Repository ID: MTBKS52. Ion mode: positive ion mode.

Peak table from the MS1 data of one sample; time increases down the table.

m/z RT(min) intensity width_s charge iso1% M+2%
498.493 16.74 2.1e1 8 - - -
173.078 16.74 1.8e1 5 - - -
401.936 16.74 1.6e1 4 - - -
616.151 16.74 1.2e1 6 - - -
648.644 16.75 5.4e1 7 - - -
638.655 16.75 4.7e1 7 - - -
621.608 16.75 4.4e1 10 - - -
589.545 16.75 3.3e1 7 - - -
102.128 16.75 3.0e1 37 - - -
613.555 16.75 3.0e1 7 - - -
427.302 16.75 2.6e1 6 - - -
530.451 16.75 2.2e1 2 - - -
197.977 16.75 2.0e1 4 - - -
498.897 16.75 1.7e1 4 - - -
450.380 16.75 1.7e1 3 - - -
597.501 16.75 1.3e1 6 - - -
593.580 16.76 5.1e1 29 - - -
674.659 16.76 4.3e1 5 1 50 -
571.490 16.76 2.8e1 8 - - -
601.544 16.76 2.6e1 7 - - -
355.283 16.76 2.4e1 5 - - -
550.529 16.77 5.7e1 28 - - -
565.546 16.77 3.8e1 11 - - -
443.333 16.77 3.3e1 15 - - -
631.600 16.77 3.3e1 4 - - -
686.665 16.77 3.2e1 5 - - -
621.432 16.77 2.9e1 4 - - -
549.515 16.77 2.5e1 4 - - -
521.479 16.77 2.2e1 5 - - -
500.509 16.77 1.5e1 11 - - -
644.606 16.78 5.6e1 19 - - -
566.555 16.78 5.2e1 4 - - -
649.634 16.78 3.1e1 6 - - -
716.709 16.78 3.0e1 4 - - -
534.502 16.78 2.8e1 7 - - -
584.616 16.78 1.7e1 3 - - -
737.759 16.78 1.4e1 4 - - -
257.141 16.78 1.2e1 4 - - -
554.562 16.79 5.6e1 13 - - -
512.520 16.79 3.4e1 8 - - -
637.641 16.79 3.3e1 10 - - -
598.525 16.79 2.4e1 4 - - -
585.491 16.79 2.0e1 5 - - -
111.019 16.79 1.7e1 4 - - -
464.401 16.79 1.6e1 4 - - -
702.866 16.79 1.4e1 4 - - -
704.693 16.79 3.2e1 6 - - -
615.567 16.79 3.1e1 5 - - -
544.475 16.79 2.3e1 10 - - -
515.354 16.79 2.1e1 10 - - -
326.879 16.79 1.2e1 3 - - -
576.549 16.80 5.4e1 15 - - -
588.543 16.80 4.6e1 17 - - -
536.516 16.80 4.3e1 19 - - -
548.506 16.80 3.7e1 5 - - -
670.615 16.80 2.9e1 7 - - -
741.855 16.80 1.6e1 7 - - -
495.464 16.80 1.4e1 4 - - -
642.595 16.81 4.3e1 11 - - -
617.574 16.81 4.0e1 7 - - -
215.126 16.81 3.7e1 21 - - -
706.697 16.81 3.5e1 5 - - -
510.497 16.81 3.0e1 7 - - -
628.562 16.81 2.6e1 5 - - -
644.611 16.82 4.8e1 8 - - -
229.142 16.82 3.8e1 6 - - -
362.925 16.82 2.3e1 9 - - -
726.674 16.82 2.0e1 7 - - -
112.090 16.82 1.7e1 10 - - -
624.645 16.83 4.5e1 7 - - -
633.612 16.83 3.9e1 7 - - -
572.505 16.83 2.9e1 18 - - -
558.488 16.83 2.7e1 8 - - -
587.521 16.83 2.6e1 4 - - -
684.635 16.83 2.6e1 6 - - -
611.191 16.83 2.4e1 4 - - -
217.109 16.83 2.3e1 11 - - -
584.600 16.83 2.2e1 4 - - -
112.085 16.83 1.7e1 5 - - -
664.665 16.84 5.6e1 6 - - -
607.592 16.84 5.0e1 11 - - -
672.638 16.84 4.2e1 15 - - -
619.596 16.84 4.2e1 10 - - -
718.709 16.84 3.3e1 3 - - -
656.595 16.84 3.2e1 6 1 62 -
597.610 16.84 3.1e1 10 - - -
520.479 16.84 2.7e1 2 - - -
355.278 16.84 2.3e1 11 - - -
498.503 16.84 2.1e1 8 - - -
514.533 16.84 1.9e1 8 - - -
547.491 16.84 1.7e1 4 - - -
129.988 16.85 4.4e1 18 - - -
540.541 16.85 4.0e1 7 - - -
574.519 16.85 3.6e1 8 - - -
665.678 16.85 3.0e1 3 - - -
182.194 16.85 3.0e1 4 - - -
259.148 16.85 1.5e1 4 - - -
182.190 16.85 3.0e1 31 - - -
508.484 16.85 2.5e1 18 - - -
487.361 16.85 2.5e1 5 - - -
146.979 16.85 2.3e1 5 - - -
575.409 16.85 2.1e1 5 - - -
655.578 16.85 2.0e1 4 - - -
457.315 16.85 1.9e1 7 - - -
490.449 16.85 1.3e1 5 - - -
663.476 16.85 1.3e1 5 - - -
590.553 16.86 5.5e1 5 - - -
273.167 16.86 4.8e1 25 - - -
666.649 16.86 4.1e1 3 - - -
600.548 16.86 3.5e1 9 - - -
519.466 16.86 1.6e1 9 - - -
554.560 16.88 5.4e1 10 - - -
391.280 16.88 5.1e1 4 - - -
579.562 16.88 4.2e1 9 - - -
427.291 16.88 4.2e1 7 - - -
686.643 16.88 3.3e1 7 - - -
643.585 16.88 3.2e1 5 - - -
681.702 16.88 2.6e1 3 - - -
571.580 16.88 1.6e1 4 - - -
111.021 16.88 1.3e1 4 - - -
603.415 16.88 1.3e1 8 - - -
676.661 16.89 5.0e1 5 - - -
619.584 16.89 4.6e1 3 - - -
229.146 16.89 3.4e1 7 - - -
469.922 16.89 2.1e1 4 - - -
667.690 16.89 1.6e1 5 - - -
509.475 16.89 1.4e1 3 - - -
124.085 16.89 1.3e1 6 - - -
553.546 16.90 3.5e1 13 - - -
653.662 16.90 2.6e1 4 - - -
362.931 16.90 2.5e1 8 - - -
559.498 16.90 1.7e1 4 - - -
331.203 16.90 1.7e1 4 - - -
660.630 16.90 5.2e1 13 - - -
552.542 16.90 5.0e1 4 - - -
674.660 16.90 4.5e1 5 - - -
603.563 16.90 4.2e1 11 - - -
661.641 16.90 3.9e1 12 - - -
680.709 16.90 3.4e1 3 - - -
629.574 16.90 3.3e1 9 - - -
705.687 16.90 2.0e1 5 - - -
621.600 16.91 4.9e1 8 - - -
601.542 16.91 3.4e1 3 - - -
583.590 16.91 2.9e1 7 - - -
535.487 16.91 2.9e1 8 - - -
698.645 16.91 2.6e1 5 - - -
641.574 16.91 2.6e1 4 - - -
428.280 16.91 1.7e1 5 - - -
559.390 16.91 1.5e1 8 - - -
533.477 16.91 1.5e1 4 - - -
483.471 16.91 1.4e1 5 - - -
537.168 16.92 5.0e1 5 - - -
574.527 16.92 4.2e1 16 - - -
642.591 16.92 3.3e1 3 - - -
543.124 16.92 2.5e1 5 - - -
597.510 16.92 1.5e1 6 - - -
197.980 16.92 1.2e1 5 - - -
470.480 16.92 1.1e1 7 - - -
538.162 16.93 3.8e1 7 - - -
575.529 16.93 3.6e1 11 - - -
657.609 16.93 2.8e1 6 - - -
556.583 16.93 2.6e1 6 - - -
523.495 16.93 2.5e1 5 - - -
685.633 16.93 2.2e1 4 - - -
506.467 16.93 1.8e1 3 - - -
326.880 16.93 1.3e1 5 - - -
593.569 16.94 4.9e1 5 - - -
595.595 16.94 4.6e1 25 - - -
617.572 16.94 4.2e1 5 - - -
692.697 16.94 3.8e1 8 - - -
614.558 16.94 3.5e1 4 - - -
599.514 16.94 2.4e1 5 - - -
690.678 16.95 4.8e1 13 - - -
609.601 16.95 4.6e1 9 - - -
551.532 16.95 3.8e1 17 - - -
577.539 16.95 3.6e1 9 - - -
512.511 16.95 3.2e1 12 - - -
510.499 16.95 3.2e1 11 - - -
687.647 16.95 2.8e1 7 - - -
383.272 16.95 1.5e1 5 - - -
537.905 16.95 1.4e1 6 - - -
619.592 16.95 5.4e1 8 - - -
538.527 16.95 4.8e1 4 - - -
615.557 16.95 3.8e1 4 - - -
677.670 16.95 3.7e1 5 - - -
645.600 16.95 3.6e1 5 - - -
569.570 16.95 3.6e1 2 - - -
686.652 16.95 3.5e1 6 - - -
734.748 16.95 3.3e1 4 - - -
584.617 16.95 3.0e1 4 - - -
693.612 16.95 1.6e1 4 - - -
750.658 16.95 1.4e1 4 - - -
273.170 16.96 3.8e1 6 - - -
628.568 16.96 3.4e1 4 - - -
542.561 16.96 2.3e1 5 - - -
821.551 16.96 2.1e1 4 - - -
301.146 16.96 1.4e1 4 - - -
542.469 16.96 1.2e1 4 - - -
393.303 16.97 4.2e1 4 - - -
657.595 16.97 3.3e1 3 - - -
546.494 16.97 3.0e1 7 - - -
740.686 16.97 1.9e1 4 - - -
610.184 16.97 1.8e1 3 - - -
365.885 16.97 1.4e1 5 - - -
548.517 16.98 4.8e1 17 - - -
607.597 16.98 4.6e1 6 - - -
647.626 16.98 3.9e1 11 - - -
391.286 16.98 3.1e1 11 - - -
587.532 16.98 3.0e1 8 - - -
401.934 16.98 2.4e1 9 - - -
605.901 16.98 1.7e1 7 - - -
644.603 16.99 4.9e1 7 - - -
658.614 16.99 4.8e1 8 - - -
569.582 16.99 3.3e1 3 - - -
561.509 16.99 3.1e1 9 - - -
229.140 16.99 3.1e1 2 - - -
494.466 16.99 2.1e1 5 - - -
700.658 17.00 3.8e1 3 - - -
625.638 17.00 2.8e1 6 - - -
720.703 17.00 2.6e1 4 - - -
684.630 17.01 3.7e1 3 - - -
643.577 17.01 3.1e1 4 - - -
573.505 17.01 2.4e1 4 - - -
683.627 17.01 2.3e1 4 - - -
712.681 17.01 2.3e1 5 - - -
517.442 17.01 1.6e1 8 - - -
136.022 17.01 1.4e1 10 - - -
642.582 17.01 4.4e1 5 - - -
600.553 17.01 3.1e1 3 - - -
508.482 17.01 2.6e1 3 - - -
273.164 17.02 5.4e1 3 - - -
635.619 17.02 5.1e1 6 - - -
628.578 17.02 4.7e1 5 - - -
567.568 17.02 4.5e1 14 - - -
593.415 17.03 4.5e1 4 - - -
498.499 17.03 2.6e1 10 - - -
594.407 17.03 2.1e1 5 - - -
707.492 17.03 1.3e1 4 - - -
630.591 17.04 5.6e1 18 - - -
642.591 17.04 4.4e1 6 - - -
637.644 17.04 3.2e1 6 - - -
471.340 17.04 2.5e1 3 - - -
653.672 17.04 2.4e1 5 - - -
527.533 17.04 2.1e1 9 - - -
525.508 17.04 1.9e1 4 - - -
954.609 17.05 5.2e1 6 1 85 -
1027.556 17.05 4.8e1 4 - - -
698.657 17.05 4.7e1 8 - - -
656.606 17.05 4.2e1 9 - - -
613.506 17.05 3.5e1 3 - - -
673.642 17.05 2.9e1 5 - - -
583.595 17.05 2.6e1 5 - - -
268.266 17.05 2.4e1 3 - - -
509.484 17.05 1.7e1 4 - - -
587.529 17.06 2.8e1 4 - - -
695.616 17.06 1.5e1 4 - - -
893.484 17.06 5.2e1 10 - - -
702.686 17.06 3.8e1 4 - - -
571.497 17.06 2.6e1 3 - - -
575.396 17.06 2.4e1 6 - - -
422.364 17.06 2.2e1 5 - - -
717.704 17.06 2.0e1 3 - - -
326.882 17.06 2.0e1 6 - - -
506.463 17.06 1.7e1 4 - - -
649.639 17.07 4.1e1 8 - - -
1028.554 17.07 3.2e1 7 - - -
894.500 17.07 2.8e1 6 - - -
523.495 17.07 2.6e1 7 - - -
571.601 17.07 1.4e1 4 - - -
331.205 17.07 1.2e1 7 - - -
635.630 17.08 4.7e1 10 - - -
663.662 17.08 3.9e1 4 - - -
553.548 17.08 3.4e1 6 - - -
572.515 17.08 2.7e1 3 - - -
215.129 17.08 2.4e1 4 - - -
498.898 17.08 1.7e1 5 - - -
581.575 17.09 5.0e1 16 - - -
700.668 17.09 3.5e1 7 - - -
560.523 17.09 3.3e1 8 - - -
732.720 17.09 2.9e1 7 - - -
639.529 17.09 2.3e1 5 - - -
186.148 17.09 2.0e1 4 - - -
673.870 17.09 1.4e1 4 - - -
603.560 17.10 5.8e1 7 - - -
690.686 17.10 5.8e1 7 - - -
593.572 17.10 5.6e1 6 - - -
694.694 17.10 5.4e1 6 - - -
704.696 17.10 5.0e1 3 - - -
522.494 17.10 4.0e1 4 - - -
515.369 17.10 2.6e1 7 - - -
854.446 17.10 2.3e1 4 - - -
708.636 17.10 2.0e1 5 - - -
915.454 17.10 1.8e1 9 - - -
524.515 17.11 5.2e1 4 - - -
706.705 17.11 4.9e1 6 - - -
526.533 17.11 4.7e1 18 - - -
399.303 17.11 4.6e1 5 - - -
487.357 17.11 4.1e1 14 - - -
546.497 17.11 3.8e1 7 - - -
600.550 17.11 3.5e1 3 - - -
612.643 17.11 2.9e1 5 - - -
545.476 17.11 2.8e1 3 - - -
748.777 17.11 2.1e1 9 - - -
727.682 17.11 1.6e1 4 - - -
585.598 17.11 1.5e1 3 - - -
796.759 17.11 1.2e1 5 - - -
635.615 17.12 5.5e1 10 - - -
658.627 17.12 5.3e1 10 - - -
430.914 17.12 5.0e1 13 - - -
688.668 17.12 4.7e1 9 - - -
693.684 17.12 3.8e1 4 - - -
625.647 17.12 3.0e1 5 - - -
494.463 17.12 2.5e1 4 - - -
634.862 17.12 1.5e1 5 - - -
579.563 17.12 5.6e1 9 - - -
614.546 17.12 4.8e1 13 - - -
665.678 17.12 4.0e1 3 - - -
575.531 17.12 4.0e1 12 - - -
469.924 17.12 4.0e1 9 - - -
569.584 17.12 3.7e1 5 - - -
629.566 17.12 3.7e1 3 - - -
427.298 17.12 2.8e1 6 - - -
788.801 17.12 1.4e1 4 - - -
833.611 17.12 1.3e1 6 - - -
548.523 17.13 4.6e1 4 - - -
561.508 17.13 3.8e1 7 - - -
744.737 17.13 2.9e1 4 - - -
521.490 17.13 2.7e1 5 - - -
574.526 17.14 5.6e1 7 - - -
633.603 17.14 5.4e1 5 - - -
651.652 17.14 4.9e1 13 - - -
598.619 17.14 3.6e1 5 - - -
518.476 17.14 2.3e1 4 - - -
709.733 17.14 1.8e1 5 - - -
704.681 17.15 5.3e1 3 - - -
659.627 17.15 4.1e1 8 - - -
544.479 17.15 2.3e1 13 - - -
605.578 17.16 5.6e1 12 - - -
631.589 17.16 5.4e1 12 - - -
627.563 17.16 4.1e1 2 - - -
215.125 17.16 4.0e1 9 - - -
641.567 17.16 3.5e1 7 - - -
583.599 17.16 3.5e1 7 - - -
689.654 17.16 3.4e1 2 - - -
549.514 17.16 3.1e1 4 - - -
639.668 17.16 2.2e1 3 - - -
774.782 17.16 1.8e1 4 - - -
440.947 17.16 1.7e1 13 - - -
617.567 17.17 5.4e1 13 - - -
593.585 17.17 5.3e1 8 - - -
597.607 17.17 4.8e1 4 - - -
691.687 17.17 3.7e1 10 - - -
673.647 17.17 3.6e1 4 - - -
703.676 17.17 3.3e1 5 - - -
304.975 17.17 3.2e1 10 - - -
468.439 17.17 1.7e1 4 - - -
649.632 17.17 5.8e1 12 - - -
603.548 17.17 5.8e1 4 - - -
589.535 17.17 4.2e1 5 - - -
508.482 17.17 3.8e1 9 - - -
570.595 17.17 3.6e1 11 - - -
598.526 17.17 3.4e1 4 - - -
558.495 17.17 2.9e1 13 - - -
853.447 17.17 2.4e1 6 - - -
519.476 17.17 2.2e1 3 - - -
760.726 17.17 2.1e1 4 - - -
149.024 17.17 1.6e1 5 - - -
536.522 17.18 4.7e1 4 - - -
182.193 17.18 3.8e1 9 - - -
553.543 17.18 3.7e1 5 - - -
619.441 17.18 3.0e1 14 - - -
740.711 17.18 2.3e1 6 - - -
700.658 17.19 5.7e1 5 - - -
688.672 17.19 5.6e1 4 - - -
645.616 17.19 4.5e1 5 - - -
526.522 17.19 4.1e1 7 - - -
655.589 17.19 3.8e1 14 - - -
687.644 17.19 2.8e1 3 - - -
746.722 17.19 2.8e1 4 - - -
685.617 17.19 2.7e1 3 - - -
492.448 17.19 1.9e1 5 - - -
598.835 17.19 1.5e1 5 - - -
170.098 17.19 1.4e1 4 - - -
355.278 17.20 5.7e1 6 - - -
593.576 17.20 5.6e1 5 - - -
614.559 17.20 5.3e1 6 - - -
647.621 17.20 5.3e1 14 - - -
563.526 17.20 4.5e1 7 - - -
560.512 17.20 4.5e1 18 - - -
718.704 17.20 4.4e1 4 - - -
643.588 17.20 3.8e1 5 - - -
653.673 17.20 3.1e1 11 - - -
703.693 17.20 2.7e1 7 - - -
518.464 17.20 2.4e1 4 - - -
673.890 17.20 1.7e1 6 - - -
124.086 17.20 1.6e1 10 - - -
540.545 17.21 5.8e1 26 - - -
584.609 17.21 4.6e1 9 - - -
510.502 17.21 4.5e1 9 - - -
572.515 17.21 3.5e1 11 - - -
